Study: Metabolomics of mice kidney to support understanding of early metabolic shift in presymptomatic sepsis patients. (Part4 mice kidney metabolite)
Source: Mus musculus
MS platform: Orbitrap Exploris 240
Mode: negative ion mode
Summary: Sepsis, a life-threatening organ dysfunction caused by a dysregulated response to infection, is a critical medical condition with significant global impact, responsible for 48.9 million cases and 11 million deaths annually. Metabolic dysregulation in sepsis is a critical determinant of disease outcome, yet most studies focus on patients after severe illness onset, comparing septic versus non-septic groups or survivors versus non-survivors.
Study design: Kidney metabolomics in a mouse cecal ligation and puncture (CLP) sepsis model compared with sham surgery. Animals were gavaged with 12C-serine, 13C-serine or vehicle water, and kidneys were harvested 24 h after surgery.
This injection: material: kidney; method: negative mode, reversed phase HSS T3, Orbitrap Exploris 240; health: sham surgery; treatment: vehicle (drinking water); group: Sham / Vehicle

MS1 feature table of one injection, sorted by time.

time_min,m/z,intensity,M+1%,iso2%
0.61,117.936,6.1e4,-,-
0.62,102.949,3.7e5,3,-
0.67,102.934,8.4e4,-,-
0.70,169.907,8.2e4,-,-
0.70,145.881,7.5e4,-,-
0.73,68.996,3.8e5,-,-
0.74,89.024,3.5e5,-,-
0.78,116.929,3.0e5,-,-
0.78,187.874,2.3e5,-,-
0.78,219.863,1.9e5,-,-
0.78,189.871,1.5e5,-,-
0.78,238.875,1.4e5,-,-
0.78,220.909,8.9e4,-,-
0.78,352.853,8.5e4,-,-
0.78,136.902,6.3e4,-,-
0.79,102.949,3.5e5,-,-
0.80,199.899,2.4e5,-,-
0.80,210.879,6.5e4,-,-
0.84,68.996,4.0e5,-,-
0.84,123.902,1.8e5,-,-
0.85,161.850,2.1e5,-,-
0.85,129.867,1.8e5,-,-
0.85,133.907,1.6e5,-,-
0.85,143.884,1.0e5,-,-
0.85,283.856,6.2e4,-,-
0.86,116.929,3.2e5,-,-
0.86,100.934,3.0e5,-,-
0.86,163.847,2.0e5,-,-
0.86,213.873,1.3e5,-,-
0.86,144.923,1.2e5,-,-
0.86,91.912,1.2e5,-,-
0.86,123.878,1.2e5,-,-
0.86,293.885,1.1e5,-,-
0.86,265.890,1.0e5,-,-
0.86,303.913,9.9e4,10,-
0.86,85.947,9.3e4,-,-
0.86,242.887,6.5e4,-,-
0.86,119.908,6.5e4,-,-
0.87,153.913,2.0e5,-,-
0.87,148.879,1.1e5,-,-
0.87,155.910,6.8e4,-,-
0.89,223.902,1.4e5,-,-
0.89,252.916,8.1e4,-,-
0.90,89.024,3.7e5,-,-
0.90,233.931,1.7e5,-,-
0.90,102.934,9.3e4,-,-
0.90,158.908,6.3e4,-,-
0.93,162.839,1.3e5,-,-
0.93,160.842,1.3e5,-,-
0.94,123.878,8.6e4,-,-
0.96,205.840,4.9e5,-,-
0.96,275.919,1.0e5,-,-
0.96,197.808,8.6e4,-,-
0.97,207.837,4.9e5,-,-
0.97,209.834,1.7e5,-,-
0.97,228.846,6.5e4,-,-
0.98,246.965,9.5e4,-,-
0.98,195.811,7.5e4,-,-
0.98,165.844,6.6e4,-,-
0.99,134.988,4.5e5,-,-
0.99,256.955,2.4e5,-,-
0.99,248.904,1.1e5,-,-
0.99,210.950,9.4e4,-,-
0.99,228.960,7.9e4,-,-
1.00,129.936,2.9e5,-,-
1.00,179.936,2.3e5,-,-
1.00,173.926,1.1e5,-,-
1.00,150.983,1.0e5,-,-
1.00,85.947,9.8e4,-,-
1.01,320.886,3.6e5,12,20
1.01,548.852,3.1e5,18,26
1.01,163.941,3.1e5,-,-
1.01,564.828,1.9e5,-,-
1.01,308.907,1.6e5,-,-
1.01,450.844,1.5e5,-,-
1.01,118.966,1.4e5,-,-
1.01,115.990,1.3e5,-,-
1.01,150.954,1.3e5,-,-
1.01,365.884,1.2e5,-,-
1.01,102.989,1.2e5,-,-
1.01,792.789,8.2e4,-,-
1.01,328.894,8.2e4,-,-
1.01,678.810,7.8e4,30,-
1.01,205.936,7.2e4,-,-
1.01,292.929,6.5e4,-,-
1.01,182.946,6.0e4,-,-
1.01,198.923,6.0e4,-,-
1.01,149.937,5.9e4,-,-
1.02,102.949,3.5e5,-,-
1.02,131.984,3.4e5,-,-
1.02,302.874,3.2e5,-,-
1.02,312.903,2.5e5,-,-
1.02,314.900,2.0e5,-,-
1.02,532.875,1.9e5,43,43
1.02,136.910,1.7e5,-,-
1.02,116.986,1.4e5,-,-
1.02,316.898,1.3e5,-,-
1.02,154.933,1.3e5,-,-
1.02,328.880,1.3e5,-,-
1.02,110.943,1.3e5,-,-
1.02,386.939,1.2e5,-,-
1.02,325.881,1.1e5,-,-
1.02,307.907,1.1e5,-,-
1.02,274.879,1.0e5,-,-
1.02,276.876,1.0e5,21,56
1.02,306.908,9.8e4,-,-
1.02,327.877,9.5e4,-,-
1.02,275.906,9.4e4,-,-
1.02,144.904,9.4e4,-,-
1.02,516.897,8.7e4,45,-
1.02,100.914,7.1e4,-,-
1.02,112.940,6.9e4,-,-
1.02,244.964,6.6e4,-,-
1.02,156.930,6.5e4,-,-
1.02,284.908,6.1e4,-,-
1.02,387.941,6.1e4,-,-
1.03,294.880,1.4e5,-,-
1.03,289.949,8.2e4,-,-
1.03,340.946,7.2e4,-,-
1.03,305.909,6.2e4,-,-
1.03,296.877,6.1e4,-,-
1.05,136.872,1.9e5,-,-
1.05,134.875,1.7e5,-,-
1.05,180.862,9.1e4,-,-
1.05,178.865,7.5e4,-,-
1.06,625.186,3.3e5,-,-
1.06,161.093,2.5e5,-,-
1.07,96.960,4.1e5,-,-
1.07,242.944,1.7e5,-,-
1.07,226.966,1.2e5,-,-
1.07,241.060,1.1e5,-,-
1.07,259.022,1.1e5,-,-
1.07,323.146,7.7e4,-,-
1.08,145.098,3.2e5,-,-
1.08,96.973,1.0e5,-,-
1.08,410.864,8.8e4,-,-
1.08,196.895,8.3e4,-,-
1.08,84.991,7.7e4,-,-
1.08,352.903,7.6e4,-,-
1.09,232.902,5.5e5,-,-
1.09,198.918,4.2e5,-,-
1.09,157.872,4.1e5,-,-
1.09,176.936,3.8e5,-,-
1.09,130.958,3.6e5,-,-
1.09,194.946,2.7e5,-,-
1.09,98.974,1.4e5,-,-
1.10,118.931,5.5e5,-,-
1.12,276.972,4.8e5,-,-
1.12,120.012,4.3e5,-,-
1.12,132.946,3.2e5,-,-
1.12,258.038,1.3e5,-,-
1.12,136.910,8.7e4,-,-
1.13,136.863,4.7e5,-,-
1.13,243.966,4.3e5,-,-
1.13,161.850,4.2e5,-,-
1.13,197.940,4.1e5,-,-
1.13,191.995,3.2e5,-,-
1.13,183.963,3.1e5,-,-
1.13,127.870,2.0e5,-,-
1.13,201.071,1.6e5,-,-
1.13,199.937,1.4e5,-,-
1.13,203.087,1.3e5,-,-
1.13,216.135,1.1e5,-,-
1.13,261.023,9.7e4,-,-
1.13,203.074,7.9e4,-,-
1.14,125.873,3.3e5,-,-
1.14,88.040,2.5e5,-,-
1.14,257.982,2.4e5,-,-
1.14,307.151,2.3e5,-,-
1.14,340.032,2.3e5,-,-
1.14,79.958,2.1e5,-,-
1.14,291.049,2.1e5,-,-
1.14,115.004,1.7e5,-,-
1.14,138.860,1.3e5,-,-
1.14,125.005,1.1e5,-,-
1.14,178.973,6.4e4,-,-
1.15,101.024,4.8e5,-,-
1.15,275.821,4.5e5,-,-
1.15,72.993,3.5e5,-,-
1.15,157.014,3.3e5,-,-
1.15,178.815,3.3e5,-,-
1.15,71.014,2.3e5,-,-
1.15,85.030,2.1e5,-,-
1.15,147.030,2.0e5,-,-
1.15,191.067,1.9e5,-,-
1.15,269.938,1.4e5,-,-
1.15,215.869,1.3e5,-,-
1.15,217.865,1.3e5,-,-
1.15,255.822,1.2e5,-,-
1.15,300.049,9.9e4,-,-
1.15,80.917,9.9e4,-,-
1.15,257.819,8.7e4,-,-
1.15,260.125,8.1e4,-,-
1.15,219.082,6.5e4,-,-
1.16,233.930,5.5e5,8,-
1.16,189.940,5.2e5,-,-
1.16,387.078,4.2e5,-,-
1.16,133.014,3.5e5,-,-
1.16,129.936,3.4e5,-,-
1.16,229.012,3.3e5,-,-
1.16,176.817,1.8e5,-,-
1.16,214.049,1.6e5,-,-
1.16,168.981,1.2e5,-,-
1.16,85.947,1.2e5,-,-
1.16,144.952,1.1e5,-,-
1.16,210.910,1.1e5,-,-
1.16,203.937,1.1e5,-,-
1.16,224.978,1.0e5,-,-
1.16,209.030,8.5e4,-,-
1.16,176.942,8.1e4,-,-
1.16,113.942,6.2e4,-,-
1.17,141.936,5.3e5,-,-
1.17,142.944,3.5e5,-,-
1.17,241.094,3.2e5,-,-
1.17,116.929,2.4e5,-,-
1.17,221.903,1.8e5,-,-
1.17,158.931,1.5e5,-,-
1.17,177.913,1.2e5,-,-
1.17,100.934,1.0e5,-,-
1.17,310.941,9.4e4,-,-
1.17,142.937,6.4e4,-,-
1.18,389.094,4.0e5,-,-
1.18,289.974,2.6e5,-,-
1.18,201.052,1.7e5,-,-
1.18,217.120,1.5e5,-,-
1.18,75.009,1.0e5,-,-
1.18,99.009,1.0e5,-,-
1.18,274.974,7.0e4,-,-
1.19,129.019,2.4e5,-,-
1.19,248.922,2.0e5,-,-
1.19,159.030,1.2e5,-,-
1.19,127.051,1.2e5,-,-
1.19,274.141,1.1e5,-,-
1.19,320.066,6.5e4,-,-
1.20,258.979,2.7e5,-,-
1.20,307.115,1.3e5,-,-
1.20,91.004,8.6e4,-,-
1.20,299.919,7.0e4,-,-
1.21,253.057,3.3e5,-,-
1.21,293.049,2.5e5,-,-
1.21,298.114,1.5e5,-,-
1.21,397.079,1.4e5,-,-
1.21,242.052,1.2e5,-,-
1.21,156.078,1.1e5,-,-
1.21,362.875,7.6e4,-,-
1.21,355.136,6.3e4,-,-
1.22,245.971,4.2e5,-,-
1.22,347.019,4.1e5,-,-
1.22,189.052,2.5e5,-,-
1.22,315.081,2.4e5,-,-
1.22,205.035,2.2e5,-,-
1.22,302.101,1.9e5,-,-
1.22,246.073,1.5e5,-,-
1.22,331.056,1.4e5,-,-
1.22,291.049,1.3e5,-,-
1.22,171.041,1.3e5,-,-
1.22,147.043,9.2e4,-,-
1.22,397.116,9.0e4,-,-
1.22,221.048,8.8e4,-,-
1.22,242.080,8.4e4,-,-
1.22,235.942,8.3e4,-,-
1.22,138.971,7.8e4,-,-
1.22,214.034,6.3e4,-,-
1.22,244.023,6.0e4,-,-
1.24,71.014,4.4e5,-,-
1.24,366.109,3.9e5,-,-
1.24,300.040,3.7e5,-,-
1.24,286.974,3.7e5,12,-
1.24,253.050,3.7e5,-,-
1.24,161.046,3.1e5,-,-
1.24,346.011,2.5e5,-,-
1.24,229.047,2.4e5,-,-
1.24,352.093,2.0e5,-,-
1.24,143.035,1.6e5,-,-
1.24,152.996,1.6e5,-,-
1.24,319.984,1.3e5,-,-
1.24,75.009,1.2e5,-,-
1.24,211.082,7.9e4,-,-
1.24,326.109,6.2e4,-,-
1.25,370.140,3.6e5,-,-
1.25,232.094,3.5e5,-,-
1.25,224.804,3.3e5,-,-
1.25,247.058,8.4e4,-,-
1.25,288.120,7.9e4,-,-
1.25,201.981,7.1e4,-,-
1.26,341.126,3.1e5,-,-
1.26,399.132,2.1e5,-,-
1.26,239.077,1.2e5,-,-
1.26,295.065,1.1e5,-,-
1.26,113.989,9.0e4,-,-
1.26,140.984,7.2e4,-,-
1.27,120.013,5.5e5,-,-
1.27,101.024,4.9e5,-,-
1.27,298.115,4.2e5,-,-
1.27,339.110,4.0e5,-,-
1.27,227.077,1.9e5,-,-
1.27,338.114,8.9e4,-,-
1.28,116.929,2.4e5,-,-
1.28,308.099,1.4e5,-,-
1.28,339.026,7.2e4,-,-
1.29,162.077,1.4e5,-,-
1.29,116.035,6.4e4,-,-
1.30,203.067,4.9e5,-,-
1.30,164.039,2.1e5,-,-
1.30,270.989,1.8e5,-,-
1.30,242.115,1.2e5,-,-
1.30,236.078,1.0e5,-,-
1.30,174.088,8.2e4,-,-
1.31,245.043,3.8e5,-,-
1.31,74.025,3.0e5,-,-
1.31,209.067,2.5e5,-,-
1.31,142.999,2.5e5,-,-
1.31,272.054,2.3e5,-,-
1.31,217.030,2.3e5,-,-
1.31,87.009,2.0e5,-,-
1.31,220.083,1.8e5,-,-
1.31,323.060,1.6e5,-,-
1.31,217.048,1.3e5,-,-
1.31,159.869,1.3e5,-,-
1.31,161.057,1.2e5,-,-
1.31,247.040,1.2e5,-,-
1.31,252.055,1.1e5,-,-
1.31,115.004,9.1e4,-,-
1.31,187.038,7.9e4,-,-
1.32,293.013,5.0e5,-,-
1.32,275.002,4.2e5,-,-
1.32,196.986,2.4e5,-,-
1.32,425.107,2.1e5,-,-
1.32,244.141,2.0e5,-,-
1.32,216.994,1.7e5,-,-
1.32,116.047,1.7e5,-,-
1.32,257.072,1.5e5,-,-
1.32,266.088,9.8e4,-,-
1.32,260.089,8.8e4,-,-
1.33,229.937,4.2e5,-,-
1.33,136.863,2.7e5,-,-
1.33,182.059,2.6e5,-,-
1.33,242.080,2.3e5,-,-
1.33,186.934,2.0e5,-,-
1.33,474.151,2.0e5,-,-
1.33,288.120,9.3e4,-,-
1.33,138.860,6.4e4,-,-
1.35,157.931,3.9e5,-,-
1.35,185.947,3.4e5,-,-
1.35,143.952,3.3e5,-,-
1.35,267.945,2.4e5,-,-
1.35,335.075,2.2e5,14,-
1.35,175.942,2.2e5,-,-
1.35,233.929,2.0e5,-,-
1.35,141.936,1.8e5,-,-
1.35,393.033,1.8e5,-,-
1.35,118.993,1.8e5,-,-
1.35,189.940,1.7e5,-,-
1.35,325.950,1.6e5,-,-
1.35,282.921,1.6e5,-,-
1.35,361.011,1.3e5,-,-
1.35,216.099,1.2e5,-,-
1.35,379.065,1.2e5,-,-
1.35,253.010,1.2e5,-,-
1.35,142.944,1.1e5,-,-
1.35,282.999,1.0e5,-,-
1.35,224.803,1.0e5,-,-
1.35,284.918,9.9e4,-,-
1.35,203.087,9.2e4,-,-
1.35,560.141,8.0e4,-,-
1.36,459.940,3.9e5,31,23
1.36,503.176,3.7e5,-,-
1.36,423.963,3.4e5,40,-
1.36,446.155,2.3e5,-,-
1.36,345.864,2.2e5,-,-
1.36,377.049,2.0e5,-,-
1.36,191.020,2.0e5,-,-
1.36,347.861,1.9e5,-,-
1.36,283.939,1.9e5,-,-
1.36,581.039,1.4e5,-,-
1.36,313.881,1.0e5,-,-
1.36,201.071,9.9e4,-,-
1.36,303.921,9.5e4,-,-
1.36,152.002,8.4e4,-,-
1.36,395.060,6.7e4,-,-
1.37,311.884,4.9e5,-,-
1.37,301.163,2.6e5,-,-
1.37,274.919,2.2e5,-,-
1.37,283.078,2.0e5,-,-
1.37,310.895,1.1e5,-,-
1.37,152.986,9.1e4,-,-
1.37,254.986,8.8e4,-,-
1.37,387.986,6.1e4,-,-
1.38,157.037,4.9e5,-,-
1.38,300.040,3.9e5,-,-
1.38,271.105,1.2e5,-,-
1.39,105.019,4.4e5,-,-
1.39,152.120,3.1e5,-,-
1.39,102.949,2.8e5,-,-
1.39,102.934,8.4e4,-,-
1.39,166.029,6.8e4,-,-
1.40,146.082,4.7e5,-,-
1.40,145.062,1.7e5,-,-
1.40,246.110,1.2e5,-,-
1.40,273.121,1.1e5,-,-
